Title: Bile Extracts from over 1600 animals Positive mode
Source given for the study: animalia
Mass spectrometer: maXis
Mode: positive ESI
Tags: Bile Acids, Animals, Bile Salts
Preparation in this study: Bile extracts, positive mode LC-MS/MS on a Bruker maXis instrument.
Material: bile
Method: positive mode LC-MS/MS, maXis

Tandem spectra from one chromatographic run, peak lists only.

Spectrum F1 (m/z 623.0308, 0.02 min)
mass/charge    INTENSITY
=============================
269.938        555
289.946        681
291.942        648
331.953        1228
351.963        984
353.956        594
393.971        2370
413.975        1543
415.974        1624
455.989        1944
457.983        531
475.994        2191
477.987        3769
478.989        565
540.008        10000
541.008        1051
558.017        3280
623.034        9511

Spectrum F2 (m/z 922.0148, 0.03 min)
mass/charge    INTENSITY
=============================
191.027        408
301.177        354
677.905        556
789.970        738
922.013        10000

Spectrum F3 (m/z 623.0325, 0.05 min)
mass/charge    INTENSITY
=============================
125.992        477
289.941        650
331.953        1132
351.958        904
373.962        486
393.967        1897
395.963        526
413.981        1362
415.975        1339
455.989        2020
457.987        703
475.931        488
475.992        2253
477.988        3891
540.006        10000
541.005        1199
558.016        3528
623.032        9386

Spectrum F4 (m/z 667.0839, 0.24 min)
mass/charge    INTENSITY
=============================
134.016        926
150.015        1681
158.964        1748
165.988        844
169.986        1635
185.959        3472
191.076        2686
201.935        1174
219.085        1412
226.950        2224
242.888        988
242.926        1790
305.948        1061
540.012        1262
621.936        1159
622.032        10000
623.001        921
623.029        1040

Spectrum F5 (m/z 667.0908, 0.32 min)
mass/charge    INTENSITY
=============================
180.891        479
225.044        346
278.048        325
284.061        313
299.065        342
354.928        346
359.015        509
388.085        325
393.982        350
477.922        404
477.999        463
539.926        321
540.003        1172
557.984        413
574.138        321
583.272        330
622.022        10000
623.038        1868

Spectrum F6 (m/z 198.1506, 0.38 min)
mass/charge    INTENSITY
=============================
96.088         429
123.107        1005
135.093        476
137.041        969
137.093        464
148.079        429
149.997        529
170.091        734
170.135        452
182.121        399
196.134        905
198.152        10000

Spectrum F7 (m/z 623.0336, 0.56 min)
mass/charge    INTENSITY
=============================
289.946        584
290.928        565
331.957        1092
351.960        941
353.957        524
391.973        427
393.973        2052
413.972        1554
415.975        1341
416.963        461
455.987        1832
457.982        689
475.994        2063
477.986        3739
540.005        10000
541.006        1046
558.015        3326
623.032        8510

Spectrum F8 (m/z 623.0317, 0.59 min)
mass/charge    INTENSITY
=============================
269.936        516
289.942        778
290.927        685
331.953        1550
351.959        894
373.965        764
393.972        2681
413.975        1301
415.972        1315
455.987        1851
457.986        848
475.992        2578
477.988        4022
478.996        574
540.007        10000
541.010        1381
558.017        3887
623.033        9409

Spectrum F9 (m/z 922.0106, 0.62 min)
mass/charge    INTENSITY
=============================
274.084        513
303.146        552
406.147        513
644.024        575
789.983        644
922.014        10000

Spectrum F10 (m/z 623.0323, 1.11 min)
mass/charge    INTENSITY
=============================
269.937        572
289.945        784
331.955        1376
333.949        656
351.956        993
353.953        573
393.969        2237
395.969        626
413.979        1388
415.975        1314
455.987        2164
457.983        859
475.993        2635
477.988        4610
540.005        10000
541.008        1232
558.017        3240
623.032        9968

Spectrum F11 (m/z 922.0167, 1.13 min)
mass/charge    INTENSITY
=============================
240.093        457
555.080        534
622.008        560
677.980        444
922.015        10000

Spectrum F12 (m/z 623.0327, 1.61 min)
mass/charge    INTENSITY
=============================
204.972        621
245.938        524
289.943        871
291.940        544
331.955        1344
351.961        1188
393.972        2550
413.977        1333
415.972        1554
455.988        2434
457.984        542
475.993        2525
477.988        3962
478.985        581
540.007        10000
541.004        1179
558.018        3188
623.033        8592
